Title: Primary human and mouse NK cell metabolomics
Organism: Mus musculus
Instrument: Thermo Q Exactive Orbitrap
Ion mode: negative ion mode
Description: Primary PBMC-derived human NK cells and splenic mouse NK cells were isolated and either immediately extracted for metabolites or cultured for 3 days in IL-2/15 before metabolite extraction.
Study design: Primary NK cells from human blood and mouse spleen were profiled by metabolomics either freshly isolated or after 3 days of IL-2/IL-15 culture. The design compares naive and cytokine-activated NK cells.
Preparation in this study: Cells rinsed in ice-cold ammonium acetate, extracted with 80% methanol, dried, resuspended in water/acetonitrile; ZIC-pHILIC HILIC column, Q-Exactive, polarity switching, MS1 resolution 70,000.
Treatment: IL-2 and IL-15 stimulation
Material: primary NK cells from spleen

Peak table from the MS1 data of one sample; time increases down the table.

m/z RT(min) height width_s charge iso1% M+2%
431.228 1.41 8.9e3 14 - - -
99.925 1.45 1.5e4 62 - - -
101.063 1.49 2.9e4 16 - - -
91.077 1.49 2.3e4 16 - - -
189.076 1.49 1.9e4 78 - - -
644.526 1.49 1.0e4 14 - - -
182.992 1.53 1.4e4 48 - - -
167.070 1.53 1.2e4 23 - - -
366.035 1.53 1.1e4 27 - - -
104.003 1.53 9.3e3 19 - - -
238.127 1.57 1.7e4 71 - - -
282.252 1.57 1.5e4 50 - - -
214.189 1.57 1.2e4 28 - - -
114.935 1.60 2.9e4 21 - - -
215.165 1.60 1.6e4 21 - - -
275.092 1.65 1.5e4 32 - - -
273.127 1.72 4.8e4 11 - - -
167.053 1.72 3.7e4 82 - - -
239.112 1.72 1.8e4 16 - - -
653.301 1.76 4.3e4 11 - - -
587.346 1.76 4.3e4 9 - - -
421.227 1.76 4.2e4 11 - - -
98.394 1.76 3.3e4 13 - - -
353.216 1.80 4.2e4 9 - - -
353.179 1.83 4.8e4 9 - - -
334.226 1.83 4.0e4 9 - - -
365.342 1.83 3.7e4 13 - - -
740.523 1.83 3.5e4 15 - - -
223.028 1.87 4.2e4 11 - - -
584.335 1.87 3.9e4 15 - - -
613.538 1.87 3.4e4 25 - - -
236.105 1.90 4.8e4 11 - - -
600.258 1.90 4.5e4 11 - - -
340.285 1.90 4.4e4 11 - - -
814.523 1.90 4.3e4 15 - - -
299.186 1.90 4.1e4 21 - - -
313.238 1.90 4.0e4 11 - - -
255.197 1.90 3.4e4 39 - - -
243.197 1.90 3.3e4 13 - - -
301.129 1.90 2.6e4 46 - - -
873.604 1.94 4.8e4 26 - - -
738.494 1.94 4.4e4 8 - - -
241.181 1.94 4.0e4 9 - - -
91.176 1.94 3.2e4 11 - - -
761.545 1.94 2.8e4 15 - - -
94.067 1.94 2.7e4 28 - - -
231.160 1.97 4.5e4 9 - - -
898.615 1.97 4.0e4 35 - - -
716.523 1.97 3.7e4 33 - - -
183.138 1.97 2.2e4 13 - - -
422.944 2.01 4.8e4 15 - - -
217.144 2.01 4.7e4 20 - - -
287.187 2.01 4.4e4 24 - - -
247.072 2.01 4.3e4 9 - - -
856.605 2.01 4.0e4 35 - - -
478.257 2.01 3.4e4 11 - - -
878.590 2.01 3.1e4 24 - - -
373.187 2.01 2.9e4 13 - - -
435.223 2.01 2.5e4 9 - - -
478.293 2.04 3.8e4 9 - - -
331.176 2.04 3.8e4 53 - - -
225.113 2.04 3.6e4 20 - - -
215.165 2.04 3.3e4 13 - - -
359.207 2.04 3.1e4 26 - - -
201.149 2.04 3.0e4 17 - - -
830.589 2.04 3.0e4 28 - - -
466.330 2.04 2.5e4 9 - - -
184.952 2.08 4.0e4 22 - - -
114.935 2.08 3.3e4 35 - - -
823.581 2.08 3.1e4 17 - - -
357.192 2.08 2.8e4 13 - - -
153.091 2.08 2.6e4 13 - - -
126.055 2.08 2.4e4 31 - - -
245.139 2.12 4.3e4 28 - - -
177.091 2.12 4.3e4 13 - - -
271.119 2.12 4.2e4 26 - - -
227.129 2.12 4.2e4 35 - - -
542.346 2.12 3.8e4 9 - - -
91.078 2.12 3.7e4 28 - - -
225.149 2.12 3.7e4 15 - - -
349.187 2.12 3.4e4 39 - - -
261.000 2.12 3.1e4 24 - - -
155.070 2.15 4.7e4 39 - - -
807.594 2.15 4.1e4 28 - - -
333.192 2.15 3.3e4 28 - - -
139.075 2.15 2.8e4 18 - - -
91.176 2.15 2.8e4 16 - - -
137.035 2.15 2.7e4 13 - - -
166.046 2.19 4.5e4 26 - - -
99.002 2.19 4.0e4 22 - - -
341.281 2.19 3.7e4 9 - - -
832.607 2.19 2.8e4 17 - - -
203.128 2.22 4.1e4 22 - - -
215.128 2.22 4.0e4 30 - - -
213.113 2.22 3.6e4 16 - - -
245.103 2.22 3.5e4 24 - - -
613.536 2.22 2.8e4 44 - - -
79.956 2.22 2.4e4 59 - - -
186.076 2.22 2.4e4 22 - - -
183.004 2.22 2.1e4 15 - - -
